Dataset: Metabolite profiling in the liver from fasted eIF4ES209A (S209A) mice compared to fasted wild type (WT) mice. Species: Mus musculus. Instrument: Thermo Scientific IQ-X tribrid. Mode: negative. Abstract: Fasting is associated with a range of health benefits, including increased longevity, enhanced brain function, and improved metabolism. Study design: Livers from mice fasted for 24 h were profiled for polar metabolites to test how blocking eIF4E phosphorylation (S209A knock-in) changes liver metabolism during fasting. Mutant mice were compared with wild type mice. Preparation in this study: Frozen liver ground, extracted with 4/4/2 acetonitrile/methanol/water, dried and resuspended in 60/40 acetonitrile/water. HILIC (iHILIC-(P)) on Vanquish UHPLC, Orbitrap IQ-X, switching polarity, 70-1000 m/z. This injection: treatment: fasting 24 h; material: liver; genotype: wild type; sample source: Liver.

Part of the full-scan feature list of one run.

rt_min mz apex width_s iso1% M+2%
1.48 157.123 3.6e7 4 9 -
1.48 202.054 7.3e6 4 - -
1.48 221.082 7.2e6 4 - -
1.48 255.233 6.0e6 6 18 2
1.48 762.507 3.9e6 4 49 29
1.48 253.144 3.5e6 4 14 -
1.48 496.274 3.3e6 6 27 -
1.48 171.139 3.1e6 4 10 -
1.48 91.022 2.5e6 7 - -
1.48 305.179 2.1e6 4 - -
1.48 303.233 1.5e6 6 21 -
1.48 313.238 1.4e6 4 18 -
1.48 327.233 1.3e6 6 26 40
1.48 116.929 1.3e6 4 - -
1.48 134.047 1.3e6 4 - -
1.48 209.155 1.2e6 4 - -
1.48 249.113 1.1e6 4 - -
1.48 415.249 1.1e6 6 29 -
1.48 738.507 1.1e6 4 48 -
1.48 788.523 9.8e5 4 45 -
1.48 510.253 9.8e5 4 25 -
1.48 243.196 9.6e5 4 - -
1.48 287.223 9.6e5 6 - -
1.48 169.123 9.6e5 4 - -
1.48 283.264 8.8e5 6 22 -
1.48 277.217 8.2e5 6 13 -
1.48 187.134 8.2e5 4 - -
1.48 74.991 7.1e5 4 - -
1.48 766.538 6.9e5 4 44 -
1.48 241.181 6.7e5 4 - -
1.48 269.212 6.7e5 6 20 -
1.48 242.176 6.6e5 6 - -
1.48 172.007 6.2e5 4 - -
1.48 213.150 6.1e5 4 - -
1.48 714.507 6.0e5 4 - -
1.48 239.165 5.8e5 4 - -
1.48 94.981 5.8e5 9 - -
1.48 199.170 5.7e5 4 - -
1.48 117.997 5.6e5 4 - -
1.48 248.973 5.2e5 4 - -
1.48 311.223 5.1e5 9 20 -
1.48 226.145 5.1e5 4 - -
1.48 336.327 4.7e5 4 - -
1.48 165.019 4.6e5 4 - -
1.48 359.186 4.5e5 4 - -
1.48 485.291 4.3e5 4 - -
1.48 137.941 4.3e5 6 - -
1.48 371.207 4.3e5 4 - -
1.48 270.171 4.2e5 4 - -
1.48 96.960 4.1e5 9 - -
1.48 790.537 4.0e5 4 52 19
1.48 89.024 3.9e5 4 - -
1.48 494.258 3.8e5 7 31 -
1.48 301.217 3.7e5 4 - -
1.48 128.035 3.5e5 6 - -
1.48 165.041 3.3e5 4 - -
1.48 96.970 3.2e5 10 - -
1.48 389.218 3.1e5 4 - -
1.48 272.187 3.1e5 4 - -
1.48 271.228 3.0e5 4 - -
1.48 121.029 3.0e5 6 - -
1.48 75.009 2.9e5 4 - -
1.48 515.268 2.9e5 6 - -
1.48 686.330 2.9e5 4 - -
1.48 531.299 2.9e5 4 - -
1.48 189.113 2.7e5 4 - -
1.48 321.174 2.7e5 4 - -
1.48 183.139 2.7e5 4 - -
1.48 455.317 2.5e5 4 - -
1.48 362.172 2.5e5 6 - -
1.48 313.078 2.4e5 4 - -
1.48 115.004 2.4e5 4 - -
1.48 327.218 2.4e5 6 - -
1.50 498.289 1.7e7 7 - -
1.50 279.233 1.1e7 6 21 2
1.50 281.248 4.8e6 6 20 -
1.50 501.322 1.2e6 9 37 -
1.50 297.243 8.8e5 7 16 -
1.50 155.108 8.4e5 9 - -
1.50 309.222 7.1e5 6 - -
1.50 253.217 7.1e5 7 17 -
1.50 233.155 7.0e5 6 - -
1.50 374.245 6.6e5 7 24 -
1.50 227.202 5.8e5 7 15 -
1.50 285.222 4.4e5 6 - -
1.50 173.118 4.3e5 6 - -
1.50 329.190 4.1e5 6 - -
1.50 185.118 4.0e5 10 - -
1.50 199.134 3.9e5 6 - -
1.50 341.233 3.5e5 6 - -
1.50 239.060 3.0e5 7 - -
1.50 331.249 2.8e5 6 - -
1.53 143.108 7.0e6 6 8 -
1.53 200.129 2.4e6 6 12 -
1.53 205.160 1.4e6 7 15 -
1.53 201.113 8.3e5 7 - -
1.53 244.155 5.6e5 4 - -
1.53 500.286 5.1e5 7 - -
1.53 892.570 3.1e5 7 53 -
1.53 125.097 2.5e5 7 - -
